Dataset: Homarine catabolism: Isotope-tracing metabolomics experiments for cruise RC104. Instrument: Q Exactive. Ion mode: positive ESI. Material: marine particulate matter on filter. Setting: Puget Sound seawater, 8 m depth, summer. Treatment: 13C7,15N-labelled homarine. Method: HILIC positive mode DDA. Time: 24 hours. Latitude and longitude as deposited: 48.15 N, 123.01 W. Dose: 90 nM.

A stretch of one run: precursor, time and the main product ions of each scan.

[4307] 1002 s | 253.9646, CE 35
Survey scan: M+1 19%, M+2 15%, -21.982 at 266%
212.9381:92 218.7476:5 218.7600:9 230.9486:100 248.9466:33 249.0782:5 253.9641:16

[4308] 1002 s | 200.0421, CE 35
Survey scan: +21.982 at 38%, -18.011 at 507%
57.0707:13 59.0526:12 87.8840:12 132.9660:27 134.9636:22 135.9998:70 150.9765:38 152.9741:24 154.0039:13 154.0102:69 159.0156:54 168.9871:19 173.9922:20 176.9513:29 176.9890:15 177.0261:100 194.9871:40 200.0418:13

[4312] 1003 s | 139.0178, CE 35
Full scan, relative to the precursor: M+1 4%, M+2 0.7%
56.9656:100 64.0448:7 79.0786:9 94.0040:8 97.9917:23 110.8622:8 116.0021:17 126.9552:7 134.0125:11

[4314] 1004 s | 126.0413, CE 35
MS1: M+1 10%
74.0646:17 83.0152:16 84.0121:24 84.9606:19 85.0516:17 101.0254:87 102.0222:100 103.0195:24 103.0256:83 109.0761:21 119.0361:59 120.0328:84 121.0152:87 121.0361:87

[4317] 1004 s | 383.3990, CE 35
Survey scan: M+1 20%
59.8977:21 76.0355:20 83.0755:25 109.0611:20 156.9061:21 193.1334:23 221.0870:41 227.2312:21 244.8635:24 248.9473:45 266.9567:100 282.9345:34 290.9236:31 345.2013:24 379.4648:23 380.8415:22

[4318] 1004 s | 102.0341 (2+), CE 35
56.9655:52 58.0658:11 58.5054:5 59.0611:5 60.9584:100 67.5105:18 70.0132:7 72.0815:4 72.4681:5 74.0607:16 74.0970:28 76.5157:11 79.0185:55 88.0236:34 90.5263:11 97.0080:23 120.0235:7

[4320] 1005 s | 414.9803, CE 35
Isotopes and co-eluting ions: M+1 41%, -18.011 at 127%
119.0860:100 218.8438:22 219.2184:25 251.9807:27 322.7440:22 352.9406:27 353.9971:23

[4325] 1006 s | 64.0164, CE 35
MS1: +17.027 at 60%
52.2067:81 60.7292:81 64.0191:100

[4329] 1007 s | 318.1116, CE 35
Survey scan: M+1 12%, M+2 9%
128.0557:4 201.0068:7 216.0702:8 216.0836:9 219.0168:11 230.0330:16 248.0437:46 254.0331:32 268.0484:9 270.0642:17 272.0437:16 272.0793:15 286.0591:7 288.0746:21 290.0904:83 295.0958:68 313.1064:100 318.1122:19

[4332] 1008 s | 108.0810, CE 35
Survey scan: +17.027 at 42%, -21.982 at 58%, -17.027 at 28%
79.0672:2 82.8876:2 108.0811:100

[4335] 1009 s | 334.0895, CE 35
106.0135:4 150.1766:4 187.9024:4 236.1100:4 270.0467:5 288.0573:100 304.0525:8 306.0676:82 311.0731:13 329.0839:7

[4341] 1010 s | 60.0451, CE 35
60.0452:100 60.0582:30 60.0645:88

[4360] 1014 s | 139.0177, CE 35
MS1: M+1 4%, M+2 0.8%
56.9655:100 97.9916:25 103.9301:9 116.0021:18 131.1297:7 134.0122:14

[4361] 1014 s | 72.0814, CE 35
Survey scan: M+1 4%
55.0550:14 57.0580:4 72.0814:100

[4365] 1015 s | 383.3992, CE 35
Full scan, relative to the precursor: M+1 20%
63.8885:31 117.0618:31 127.1278:29 163.1811:32 193.1334:49 221.0915:100 249.9473:32 266.9566:75 320.7553:33 380.4392:28

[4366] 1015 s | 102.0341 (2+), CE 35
56.9655:39 58.0659:11 58.5053:5 60.9584:100 67.5105:22 70.0132:8 74.0607:16 74.0971:29 76.5158:15 79.0184:42 88.0236:27 90.5263:7 97.0079:24 120.0238:6

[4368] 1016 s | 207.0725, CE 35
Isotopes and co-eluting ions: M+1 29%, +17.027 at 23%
57.0108:16 63.0382:16 63.9136:15 64.0386:18 80.8862:17 100.0248:41 116.0578:17 118.0352:26 143.0302:100 161.0410:27 166.0458:28 179.0057:22 198.9711:32 200.8709:19 202.0223:22

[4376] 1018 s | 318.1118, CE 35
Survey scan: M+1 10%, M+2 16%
201.0068:8 219.0173:10 230.0332:16 248.0437:54 254.0330:23 268.0491:9 270.0647:22 272.0436:15 272.0799:17 286.0593:4 288.0748:17 290.0904:80 295.0959:69 313.1064:100 318.1114:14

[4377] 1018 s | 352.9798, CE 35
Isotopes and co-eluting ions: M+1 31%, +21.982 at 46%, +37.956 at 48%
144.0376:18 192.9895:91 210.9999:100 216.0057:81 234.0163:75 239.0206:26 317.8263:19 326.8856:52 349.6619:21

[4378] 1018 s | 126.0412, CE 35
50.9526:15 63.9785:16 78.9896:14 101.0253:71 102.0223:100 103.0257:55 119.0359:38 120.0145:17 120.0327:61 121.0153:67 121.0361:59

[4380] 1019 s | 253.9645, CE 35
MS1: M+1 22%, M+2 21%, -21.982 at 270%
212.9382:93 230.9487:100 248.9465:32 253.9647:11

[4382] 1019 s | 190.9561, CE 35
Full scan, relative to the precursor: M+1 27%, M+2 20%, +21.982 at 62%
55.9795:4 58.0126:4 72.0749:5 87.1184:4 94.0103:5 103.9078:5 116.0709:7 190.9563:100

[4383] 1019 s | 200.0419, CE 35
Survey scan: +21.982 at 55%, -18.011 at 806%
63.9895:13 74.0971:15 99.9709:17 132.9660:39 135.9919:17 135.9997:44 144.9209:16 150.9768:62 152.9740:38 154.0104:77 156.0956:13 158.9100:13 158.9790:15 159.0089:13 159.0155:67 168.9873:17 174.9927:13 176.9514:35 176.9806:21 177.0264:100 194.9254:17 194.9870:87

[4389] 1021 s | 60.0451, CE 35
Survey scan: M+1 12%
60.0451:100 60.0581:24 60.0644:74

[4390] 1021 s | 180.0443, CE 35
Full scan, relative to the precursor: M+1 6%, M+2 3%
56.9655:69 97.9917:35 116.0021:66 134.0125:100 134.9987:8 152.0229:22 153.0092:8 156.9809:5 157.0283:11 174.9917:15 175.0389:5 176.0255:5

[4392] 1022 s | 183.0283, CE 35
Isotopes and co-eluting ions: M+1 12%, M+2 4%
110.0715:9 118.9860:4 135.9997:5 136.9964:76 154.0102:5 155.0068:100 160.0123:32 166.1336:4 178.0228:48 183.0282:5

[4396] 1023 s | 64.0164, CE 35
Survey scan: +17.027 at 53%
51.2427:100

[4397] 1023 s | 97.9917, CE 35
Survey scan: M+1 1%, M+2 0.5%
56.9655:100

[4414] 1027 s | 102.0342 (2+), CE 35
56.9656:47 58.0658:9 60.9584:100 67.5106:13 70.0133:5 74.0607:19 74.0971:28 76.5158:12 79.0185:43 88.0237:42 90.5264:4 97.0080:27 120.0235:4 120.0324:4

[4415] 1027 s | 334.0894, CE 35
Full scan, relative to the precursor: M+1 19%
56.9654:5 79.0810:4 133.0735:4 204.1586:5 216.7831:10 216.7958:19 270.0469:9 286.0418:8 288.0574:100 304.0522:10 306.0680:71 311.0724:14 329.0837:9

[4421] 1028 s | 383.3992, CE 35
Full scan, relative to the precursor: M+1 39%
70.9819:25 170.1675:25 193.1333:56 204.8346:30 266.9578:100 267.9578:35 272.1398:27 290.9243:31 301.9995:50 303.0709:27 308.9351:28

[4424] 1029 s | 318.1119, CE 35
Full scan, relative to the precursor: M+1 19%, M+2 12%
128.0556:4 201.0071:6 216.2106:21 219.0170:10 230.0326:15 248.0438:55 254.0332:23 268.0486:11 270.0643:26 272.0438:14 272.0803:15 286.0590:5 288.0747:17 290.0905:91 295.0959:80 313.1064:100 318.1113:16

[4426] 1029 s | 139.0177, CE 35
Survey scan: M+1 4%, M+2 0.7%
56.9656:100 97.9917:11 116.0020:18 134.0124:10

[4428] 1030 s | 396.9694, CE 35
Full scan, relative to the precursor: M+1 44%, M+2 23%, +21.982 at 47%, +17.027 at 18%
117.8670:52 129.9427:55 172.1440:54 192.9897:100 210.9997:67 216.0053:72 296.2229:52 326.8861:95 370.8983:63

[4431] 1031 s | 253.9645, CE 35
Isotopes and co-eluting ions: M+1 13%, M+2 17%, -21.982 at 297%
212.9382:92 230.9486:100 248.9467:23 253.9649:13

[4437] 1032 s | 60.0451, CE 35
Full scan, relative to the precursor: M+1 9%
60.0452:100 60.0582:28 60.0645:81

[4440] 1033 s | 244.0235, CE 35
51.9086:14 57.0493:14 61.9192:12 64.0771:15 100.0247:24 118.0352:39 133.9066:14 179.9814:31 197.9922:100 202.9976:32 215.9561:19 221.0075:16 226.1799:30 233.9668:28

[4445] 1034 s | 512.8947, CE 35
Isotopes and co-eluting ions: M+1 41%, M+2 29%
57.0131:41 94.0566:39 104.0350:41 111.1036:40 131.9842:46 155.1739:41 159.1918:46 161.1887:42 264.9244:47 282.9348:100 306.2826:40 334.8928:45 380.8627:46

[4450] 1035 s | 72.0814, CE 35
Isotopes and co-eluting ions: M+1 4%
55.0550:13 56.0502:1 57.0580:4 72.0814:100

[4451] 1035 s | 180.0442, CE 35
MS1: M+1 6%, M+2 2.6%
56.9656:57 97.9918:44 116.0022:72 134.0125:100 134.9988:9 139.0184:4 152.0230:25 153.0092:9 156.9806:7 157.0288:12 174.9914:9 176.0254:6

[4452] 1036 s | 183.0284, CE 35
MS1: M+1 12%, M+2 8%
110.0716:6 118.9861:5 136.9964:83 154.0101:5 155.0068:100 160.0122:31 166.1337:4 178.0228:52

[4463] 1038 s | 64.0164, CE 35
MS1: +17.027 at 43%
50.8931:57 55.6441:49 64.0189:100

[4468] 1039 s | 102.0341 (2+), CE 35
55.3772:4 56.8335:5 56.9655:55 58.0658:12 59.0610:8 60.9584:100 67.5106:27 70.0132:6 72.0813:7 74.0606:18 74.0971:45 76.5159:12 79.0185:57 79.5201:5 88.0236:35 90.5263:13 97.0080:25 99.5315:8 120.0238:11 120.0329:5 171.3072:4 195.5051:4

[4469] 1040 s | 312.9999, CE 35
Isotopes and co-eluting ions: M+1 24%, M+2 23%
91.0547:100 134.9988:27 149.0234:29 153.0097:36 158.0149:63 176.0253:71 181.0310:33 182.0757:10 190.0999:8 193.1333:9 199.0414:21 201.9061:8 217.9286:16 217.9414:34 261.2893:10 264.3262:9 265.9557:10 271.9292:23 286.9060:32 289.9412:56 304.9168:39 307.9378:15

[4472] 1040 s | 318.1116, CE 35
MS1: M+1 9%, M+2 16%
128.0559:5 219.0176:9 220.8422:7 230.0332:12 248.0440:43 254.0334:27 268.0488:7 270.0637:17 272.0440:16 272.0798:18 286.0596:8 288.0749:16 290.0905:71 295.0959:70 313.1064:100 318.1117:16

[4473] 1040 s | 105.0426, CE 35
54.0376:71 63.0382:74 95.0493:100

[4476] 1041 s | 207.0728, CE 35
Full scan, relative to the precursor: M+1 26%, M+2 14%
91.9775:9 94.9187:8 100.0247:30 118.0353:15 129.8919:8 143.0301:100 161.0407:34 170.1844:9 180.9602:11 198.9714:10

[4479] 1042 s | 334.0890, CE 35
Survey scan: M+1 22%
92.9523:4 94.9247:5 125.1544:4 158.8218:5 203.8978:4 206.0972:4 208.2454:4 218.7743:8 218.7870:17 253.1329:5 270.0476:9 286.0420:12 288.0573:100 304.0522:10 306.0676:77 311.0733:24 329.0843:14

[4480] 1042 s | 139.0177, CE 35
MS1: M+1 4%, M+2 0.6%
55.0456:4 56.9656:100 65.0268:5 76.9034:5 97.9919:13 110.1175:7 116.0022:12 127.1501:6

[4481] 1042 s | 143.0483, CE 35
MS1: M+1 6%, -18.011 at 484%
60.0342:14 60.9584:52 75.9595:16 91.0448:19 100.1124:37 102.0221:43 118.0352:26 119.9877:20 120.0238:100 120.0324:56 136.0456:23 137.9979:44

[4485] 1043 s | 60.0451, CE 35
60.0451:100 60.0582:29 60.0644:86

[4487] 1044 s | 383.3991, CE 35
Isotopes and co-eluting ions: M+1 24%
78.9617:20 79.0574:20 174.8806:20 193.1342:31 197.9409:21 219.2293:99 239.7815:18 241.9049:20 248.9470:29 266.9570:100 267.9583:56 289.9727:23 290.9242:31 346.9652:25

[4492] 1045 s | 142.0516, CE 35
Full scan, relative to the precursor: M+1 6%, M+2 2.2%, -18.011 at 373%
96.0529:30 101.0254:53 119.0357:46 120.0343:19 136.9965:100

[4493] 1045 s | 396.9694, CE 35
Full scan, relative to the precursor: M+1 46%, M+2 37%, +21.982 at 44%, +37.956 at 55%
51.9193:24 53.9629:32 110.0878:24 155.9592:28 165.8326:30 192.9897:70 205.2116:27 210.9995:45 216.0058:65 216.2004:100 216.2139:88 228.0926:25 234.0156:52 239.0213:32 268.3181:26 271.8666:30 292.0739:26 326.8856:61 370.8977:43

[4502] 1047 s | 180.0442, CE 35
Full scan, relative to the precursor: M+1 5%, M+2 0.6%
56.9655:97 97.9918:69 116.0021:80 134.0125:100 134.9990:5 139.0177:7 152.0228:18 153.0094:5 157.0284:8 174.9916:5

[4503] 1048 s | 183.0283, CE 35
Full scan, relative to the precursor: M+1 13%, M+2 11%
110.0716:6 135.9918:4 136.9964:78 154.0101:4 155.0068:100 160.0122:32 166.1340:4 178.0227:54 183.0282:6

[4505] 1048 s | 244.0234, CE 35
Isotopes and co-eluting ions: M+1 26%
60.9726:11 62.9974:11 63.9319:10 69.0471:10 100.0246:36 118.0351:34 179.9810:38 179.9895:12 197.9922:100 202.9969:30 221.0078:36 226.1798:39 227.1833:14

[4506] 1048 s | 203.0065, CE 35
56.9872:10 64.0100:8 100.0246:52 118.0351:40 128.9536:100 133.1010:9 138.9564:10 144.9273:25 156.9669:11 156.9744:24 161.0960:16 174.9773:11 174.9852:37 179.9812:45 179.9907:95 197.9916:80 198.0014:53 203.0068:29

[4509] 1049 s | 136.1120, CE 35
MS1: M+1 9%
121.0887:1 136.1121:100

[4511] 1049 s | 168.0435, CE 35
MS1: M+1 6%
84.0118:9 102.0223:77 120.0326:63 122.0119:26 125.0381:10 140.0041:7 140.0222:16 143.0485:6 145.0277:100 163.0202:10 163.0382:34 168.0432:14

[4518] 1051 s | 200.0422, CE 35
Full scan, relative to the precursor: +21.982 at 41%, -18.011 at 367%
134.0127:12 134.9630:7 134.9989:8 135.9913:9 135.9997:62 150.9764:14 152.9740:28 153.0093:13 154.0100:73 159.0086:14 159.0157:60 160.9425:7 173.9287:8 176.0255:16 176.9512:10 176.9804:12 177.0261:100 177.0857:8 182.0324:12 194.9862:10 200.0423:15

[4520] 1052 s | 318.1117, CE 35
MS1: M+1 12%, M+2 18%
128.0558:6 201.0070:6 219.0173:11 230.0328:15 248.0436:43 254.0332:24 268.0488:8 270.0646:20 272.0436:16 272.0799:16 288.0744:15 290.0903:85 295.0957:79 313.1062:100 318.1111:25

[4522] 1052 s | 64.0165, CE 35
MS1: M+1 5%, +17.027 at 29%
50.9568:84 56.6522:77 57.4944:82 61.5547:86 64.0189:100
